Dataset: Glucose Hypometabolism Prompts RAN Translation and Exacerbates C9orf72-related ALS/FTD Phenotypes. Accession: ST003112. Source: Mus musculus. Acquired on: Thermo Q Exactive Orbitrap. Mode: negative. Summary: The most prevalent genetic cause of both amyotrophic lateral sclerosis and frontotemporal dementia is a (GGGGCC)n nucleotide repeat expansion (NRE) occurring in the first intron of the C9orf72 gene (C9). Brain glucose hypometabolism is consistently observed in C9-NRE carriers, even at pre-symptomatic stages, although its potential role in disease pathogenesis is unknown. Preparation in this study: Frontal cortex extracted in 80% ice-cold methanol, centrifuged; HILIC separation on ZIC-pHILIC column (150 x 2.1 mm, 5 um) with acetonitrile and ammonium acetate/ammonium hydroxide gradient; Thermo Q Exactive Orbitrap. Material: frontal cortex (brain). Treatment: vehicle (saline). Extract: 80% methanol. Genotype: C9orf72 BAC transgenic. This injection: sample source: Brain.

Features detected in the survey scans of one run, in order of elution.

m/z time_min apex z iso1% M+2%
190.072 9.72 3.6e4 - - -
112.047 9.72 3.5e4 - - -
427.146 9.72 2.9e4 - - -
87.927 9.72 2.8e4 - - -
185.045 9.72 2.2e4 - - -
130.998 9.72 2.1e4 - - -
155.010 9.72 2.1e4 - - -
168.066 9.72 2.1e4 - - -
177.019 9.72 1.8e4 - - -
120.038 9.74 2.5e5 - - -
110.036 9.74 1.6e5 - - -
211.039 9.74 1.4e5 - - -
88.043 9.74 1.0e5 - - -
88.045 9.74 6.6e4 - - -
215.115 9.74 5.1e4 - - -
248.071 9.74 4.9e4 - - -
143.046 9.74 3.1e4 - - -
238.108 9.74 2.9e4 - - -
301.067 9.74 2.8e4 - - -
119.000 9.74 2.2e4 - - -
112.020 9.74 2.2e4 - - -
676.321 9.76 7.7e4 - - -
132.868 9.76 5.5e4 - - -
118.016 9.76 5.2e4 - - -
188.020 9.76 5.2e4 - - -
238.050 9.76 4.7e4 - - -
297.046 9.76 4.6e4 - - -
214.044 9.76 2.6e4 - - -
361.007 9.76 2.5e4 - - -
124.051 9.76 1.6e4 - - -
161.056 9.79 1.8e5 - - -
122.025 9.79 1.6e5 - - -
545.252 9.79 6.8e4 - - -
378.104 9.79 5.8e4 - - -
113.048 9.79 5.4e4 - - -
302.054 9.79 5.1e4 - - -
147.020 9.79 4.9e4 - - -
359.150 9.79 4.4e4 - - -
201.077 9.79 3.5e4 - - -
97.004 9.79 2.9e4 - - -
175.013 9.79 2.6e4 - - -
140.988 9.79 2.3e4 - - -
118.041 9.79 2.3e4 - - -
159.102 9.79 2.2e4 - - -
141.055 9.79 2.0e4 - - -
88.012 9.79 2.0e4 - - -
87.045 9.79 1.9e4 - - -
228.081 9.81 2.2e5 1 10 -
214.039 9.81 1.5e5 - - -
436.164 9.81 1.2e5 - - -
358.135 9.81 7.8e4 - - -
99.020 9.81 4.2e4 - - -
96.020 9.81 4.0e4 - - -
170.082 9.81 3.2e4 - - -
98.007 9.81 2.9e4 - - -
182.045 9.81 2.6e4 - - -
227.092 9.81 2.5e4 - - -
165.030 9.81 2.5e4 - - -
698.303 9.81 2.4e4 - - -
414.182 9.81 2.4e4 - - -
115.051 9.81 2.0e4 - - -
298.114 9.83 2.0e5 - - -
72.009 9.83 1.7e5 - - -
276.018 9.83 5.6e4 - - -
245.114 9.83 5.0e4 - - -
169.007 9.83 4.2e4 - - -
249.120 9.83 3.6e4 - - -
257.176 9.83 3.5e4 - - -
313.004 9.83 3.4e4 - - -
589.216 9.83 3.1e4 - - -
142.014 9.83 3.0e4 - - -
189.040 9.85 2.0e5 - - -
141.980 9.85 2.0e5 - - -
130.014 9.85 6.8e4 - - -
300.002 9.85 6.6e4 - - -
125.047 9.85 6.5e4 - - -
318.012 9.85 4.6e4 - - -
250.145 9.85 3.8e4 - - -
327.104 9.85 3.2e4 - - -
299.005 9.85 2.1e4 - - -
136.863 9.85 1.8e4 - - -
226.012 9.87 1.5e5 - - -
212.023 9.87 1.1e5 1 24 -
148.033 9.87 9.8e4 - - -
119.048 9.87 7.8e4 - - -
290.088 9.87 6.5e4 - - -
89.046 9.87 5.5e4 - - -
346.089 9.87 5.2e4 - - -
134.865 9.87 4.1e4 - - -
184.028 9.87 2.8e4 - - -
230.067 9.87 2.5e4 - - -
127.998 9.87 2.0e4 - - -
169.050 9.87 1.9e4 - - -
271.102 9.89 2.6e5 1 11 -
293.015 9.89 2.1e5 1 27 -
294.013 9.89 1.6e5 - - -
174.012 9.89 1.3e5 - - -
259.091 9.89 9.8e4 - - -
253.031 9.89 9.2e4 - - -
283.068 9.89 9.1e4 - - -
328.078 9.89 8.1e4 - - -
187.109 9.89 6.1e4 - - -
118.086 9.89 6.1e4 - - -
83.014 9.89 5.3e4 - - -
228.009 9.89 5.0e4 - - -
280.067 9.89 4.7e4 - - -
236.953 9.89 4.6e4 - - -
124.991 9.89 4.1e4 - - -
262.056 9.89 3.8e4 - - -
199.170 9.89 3.3e4 - - -
215.033 9.89 3.3e4 - - -
424.154 9.89 3.3e4 - - -
176.056 9.89 3.2e4 - - -
86.025 9.89 3.2e4 - - -
237.950 9.89 3.0e4 - - -
277.104 9.89 2.2e4 - - -
369.993 9.91 1.5e5 1 16 -
137.986 9.91 1.5e5 - - -
166.018 9.91 9.8e4 - - -
200.023 9.91 8.0e4 - - -
307.113 9.91 7.6e4 - - -
122.976 9.91 6.8e4 - - -
262.005 9.91 5.3e4 - - -
323.073 9.91 4.7e4 - - -
313.949 9.91 3.4e4 - - -
188.067 9.91 3.3e4 - - -
305.062 9.91 3.1e4 - - -
128.039 9.91 2.5e4 - - -
218.030 9.91 2.4e4 - - -
112.022 9.91 1.8e4 - - -
313.931 9.93 1.3e5 - - -
100.004 9.93 9.7e4 - - -
305.011 9.93 8.5e4 - - -
295.102 9.93 4.4e4 - - -
155.059 9.93 3.4e4 - - -
189.077 9.93 3.4e4 - - -
365.116 9.93 3.0e4 - - -
130.957 9.93 2.8e4 - - -
223.082 9.93 2.7e4 - - -
112.055 9.93 2.2e4 - - -
256.991 9.93 1.9e4 - - -
229.071 9.93 1.8e4 - - -
134.988 9.95 5.6e4 - - -
104.035 9.95 5.1e4 - - -
210.033 9.95 4.0e4 - - -
234.047 9.95 3.7e4 - - -
128.046 9.95 3.2e4 - - -
143.021 9.95 2.8e4 - - -
144.078 9.95 2.7e4 - - -
125.043 9.95 2.6e4 - - -
140.046 9.95 2.4e4 - - -
100.040 9.95 2.3e4 - - -
305.095 9.95 2.3e4 - - -
128.030 9.95 2.2e4 - - -
250.057 9.95 2.1e4 - - -
154.995 9.95 2.0e4 - - -
128.072 9.95 1.9e4 - - -
238.007 9.97 4.5e4 - - -
115.015 9.97 2.7e4 - - -
406.004 9.97 2.4e4 - - -
309.046 9.99 1.8e5 1 15 -
200.054 9.99 7.1e4 - - -
326.072 9.99 4.9e4 - - -
234.976 9.99 3.7e4 - - -
279.052 9.99 2.4e4 - - -
194.996 9.99 2.2e4 - - -
180.030 9.99 1.9e4 - - -
334.991 10.01 1.9e5 1 13 -
239.003 10.01 1.5e5 - - -
316.980 10.01 1.4e5 - - -
309.994 10.01 1.1e5 1 23 -
310.991 10.01 7.4e4 - - -
333.995 10.01 5.1e4 - - -
233.978 10.01 4.6e4 - - -
315.984 10.01 4.0e4 - - -
464.949 10.01 3.7e4 - - -
119.039 10.01 3.4e4 - - -
202.083 10.01 2.8e4 - - -
181.009 10.01 2.3e4 - - -
112.023 10.01 2.1e4 - - -
155.008 10.01 2.1e4 - - -
99.006 10.03 2.3e5 - - -
135.025 10.03 9.7e4 - - -
182.997 10.03 8.1e4 - - -
154.018 10.03 8.1e4 - - -
135.037 10.03 3.9e4 - - -
209.934 10.03 3.8e4 - - -
394.958 10.03 3.3e4 - - -
258.920 10.03 3.0e4 - - -
129.092 10.03 2.6e4 - - -
116.972 10.03 2.5e4 - - -
250.986 10.03 2.4e4 - - -
158.126 10.03 1.9e4 - - -
173.957 10.05 1.8e5 1 15 -
383.046 10.05 1.7e5 1 12 -
108.012 10.05 1.4e5 - - -
154.947 10.05 1.3e5 - - -
281.977 10.05 7.3e4 - - -
223.020 10.05 5.9e4 - - -
236.065 10.05 5.0e4 - - -
336.898 10.05 4.1e4 - - -
302.000 10.05 2.9e4 - - -
362.969 10.05 2.8e4 - - -
243.062 10.05 2.7e4 - - -
406.902 10.05 2.6e4 - - -
234.921 10.05 2.4e4 - - -
284.974 10.05 2.2e4 - - -
232.924 10.07 2.1e5 - - -
210.931 10.07 1.7e5 - - -
161.009 10.07 1.5e5 - - -
174.954 10.07 1.2e5 - - -
442.962 10.07 1.0e5 - - -
364.984 10.07 9.7e4 - - -
272.883 10.07 8.8e4 - - -
496.985 10.07 8.1e4 - - -
310.902 10.07 6.1e4 - - -
440.946 10.07 5.8e4 - - -
382.995 10.07 5.5e4 - - -
365.036 10.07 5.3e4 - - -
292.946 10.07 4.8e4 - - -
288.909 10.07 4.3e4 - - -
276.931 10.07 3.5e4 - - -
328.963 10.07 3.3e4 - - -
250.144 10.07 3.1e4 - - -
256.236 10.07 2.9e4 - - -
468.958 10.07 2.6e4 - - -
141.022 10.07 1.9e4 - - -
95.980 10.07 1.9e4 - - -
287.911 10.07 1.7e4 - - -
419.008 10.09 1.2e5 - - -
437.070 10.09 1.2e5 - - -
286.912 10.09 9.2e4 - - -
381.031 10.09 8.7e4 - - -
167.013 10.09 4.4e4 - - -
435.054 10.09 3.2e4 - - -
292.891 10.09 3.1e4 - - -
132.982 10.09 2.9e4 - - -
139.999 10.09 2.5e4 - - -
460.972 10.09 2.4e4 - - -
129.030 10.09 2.4e4 - - -
251.041 10.09 2.0e4 - - -
158.989 10.09 1.6e4 - - -
401.057 10.11 1.0e5 - - -
390.981 10.11 9.9e4 - - -
191.067 10.11 8.4e4 - - -
397.004 10.11 7.6e4 - - -
116.928 10.11 6.6e4 - - -
226.039 10.11 6.3e4 - - -
195.906 10.11 5.9e4 - - -
320.092 10.11 4.7e4 - - -
193.023 10.11 4.3e4 - - -
154.051 10.11 3.8e4 - - -
160.061 10.11 3.8e4 - - -
376.136 10.11 3.5e4 - - -
207.030 10.11 2.6e4 - - -
265.020 10.11 2.5e4 - - -
313.112 10.13 1.8e5 - - -
140.986 10.13 5.3e4 - - -
216.087 10.13 5.0e4 - - -
453.927 10.13 4.5e4 - - -
345.023 10.13 4.5e4 - - -
300.039 10.13 4.2e4 - - -
139.007 10.13 4.0e4 - - -
218.078 10.13 3.4e4 - - -
300.131 10.13 2.8e4 - - -
127.076 10.13 1.6e4 - - -
299.969 10.15 1.8e5 - - -
298.971 10.15 1.6e5 - - -
418.000 10.15 1.1e5 - - -
149.045 10.15 9.6e4 - - -
439.054 10.15 9.5e4 - - -
152.996 10.15 9.5e4 - - -
365.135 10.15 8.6e4 - - -
245.114 10.15 7.5e4 - - -
174.088 10.15 5.6e4 - - -
120.012 10.15 4.1e4 - - -
88.988 10.15 3.6e4 - - -
419.957 10.15 3.6e4 - - -
171.020 10.15 3.4e4 - - -
306.076 10.15 3.3e4 - - -
308.032 10.15 2.5e4 - - -
172.061 10.15 2.3e4 - - -
360.087 10.15 2.1e4 - - -
79.957 10.17 1.5e5 - - -
372.970 10.17 9.6e4 - - -
336.105 10.17 9.3e4 - - -
279.076 10.17 7.5e4 - - -
286.977 10.17 7.0e4 - - -
466.123 10.17 6.4e4 - - -
147.946 10.17 6.3e4 - - -
396.018 10.17 6.0e4 - - -
543.015 10.17 5.1e4 - - -
202.072 10.17 4.1e4 - - -
170.046 10.17 3.6e4 - - -
172.001 10.17 3.1e4 - - -
168.030 10.17 3.1e4 - - -
364.092 10.17 3.0e4 - - -
179.045 10.17 2.6e4 - - -
323.969 10.17 2.6e4 - - -
131.023 10.17 2.5e4 - - -
92.975 10.17 2.4e4 - - -
521.033 10.19 1.6e5 - - -
401.946 10.19 1.4e5 - - -
191.056 10.19 8.2e4 - - -
257.078 10.19 5.7e4 - - -
157.006 10.19 4.9e4 - - -
182.032 10.19 4.6e4 - - -
211.001 10.21 1.5e5 - - -
646.047 10.21 8.7e4 - - -
161.056 10.21 5.9e4 - - -
163.040 10.21 4.7e4 - - -
303.051 10.21 4.6e4 - - -
166.044 10.21 4.0e4 - - -
109.029 10.21 3.9e4 - - -
112.015 10.21 3.6e4 - - -
490.149 10.21 3.5e4 - - -
202.036 10.21 2.0e4 - - -
145.052 10.23 1.9e5 - - -
156.030 10.23 1.3e5 - - -
125.900 10.23 1.1e5 - - -
293.997 10.23 9.4e4 - - -
118.918 10.23 8.4e4 - - -
140.071 10.23 5.8e4 - - -
243.038 10.23 4.8e4 - - -
188.056 10.23 4.3e4 - - -
125.035 10.25 2.2e5 - - -
307.067 10.25 1.1e5 - - -
101.072 10.25 8.8e4 - - -
167.043 10.25 7.0e4 - - -
239.140 10.25 5.8e4 - - -
103.003 10.25 5.7e4 - - -
93.972 10.25 3.0e4 - - -
124.016 10.27 2.5e5 - - -
122.025 10.27 2.0e5 - - -
163.024 10.27 1.9e5 - - -
205.071 10.27 1.8e5 - - -
175.061 10.27 1.2e5 - - -
254.034 10.27 9.5e4 - - -
152.035 10.27 6.4e4 - - -
280.103 10.27 3.4e4 - - -
172.025 10.27 2.3e4 - - -
84.045 10.29 2.2e5 - - -
250.020 10.29 2.2e5 - - -
106.981 10.29 9.1e4 - - -
273.000 10.29 8.6e4 - - -
249.124 10.29 7.0e4 - - -
181.038 10.29 6.5e4 - - -
81.953 10.29 2.8e4 - - -
335.095 10.31 7.9e4 - - -
128.007 10.31 7.8e4 - - -
376.032 10.31 5.4e4 - - -
156.001 10.33 2.2e5 - - -
110.025 10.33 1.3e5 - - -
936.602 10.33 7.7e4 1 93 -
144.823 10.33 7.2e4 - - -
103.053 10.33 6.6e4 - - -
253.013 10.33 6.6e4 - - -
403.555 10.35 1.6e5 - - -
136.991 10.35 1.4e5 - - -
999.108 10.35 1.2e5 - - -
811.587 10.35 8.1e4 1 75 -
102.028 10.35 7.0e4 - - -
125.965 10.35 5.1e4 - - -
127.006 10.37 2.2e5 - - -
121.039 10.37 6.1e4 - - -
102.029 10.37 4.7e4 - - -
405.118 10.37 4.7e4 - - -
503.043 10.37 3.6e4 - - -
208.006 10.37 2.8e4 - - -
415.102 10.39 2.3e5 1 15 -
164.000 10.39 9.1e4 - - -
254.033 10.39 8.9e4 - - -
156.005 10.39 8.9e4 - - -
129.056 10.41 1.7e5 - - -
290.088 10.41 9.4e4 - - -
120.035 10.41 6.8e4 - - -
221.984 10.41 5.3e4 - - -
266.019 10.41 4.6e4 - - -
346.990 10.41 3.5e4 - - -
558.127 10.41 3.0e4 - - -
123.020 10.43 1.5e5 - - -
156.998 10.43 1.4e5 - - -
170.046 10.43 6.1e4 - - -
896.076 10.43 5.0e4 - - -
106.981 10.43 4.8e4 - - -
281.996 10.43 4.5e4 - - -
117.075 10.43 4.2e4 - - -
173.056 10.43 4.2e4 - - -
166.044 10.43 3.7e4 - - -
683.142 10.43 3.2e4 - - -
152.071 10.43 3.1e4 - - -
771.062 10.45 8.6e4 - - -
305.081 10.45 7.1e4 - - -
139.015 10.45 5.5e4 - - -
165.067 10.45 5.4e4 - - -
490.049 10.45 4.4e4 - - -
171.020 10.45 4.2e4 - - -
154.051 10.45 4.2e4 - - -
324.016 10.45 4.0e4 - - -
664.116 10.45 3.9e4 - - -
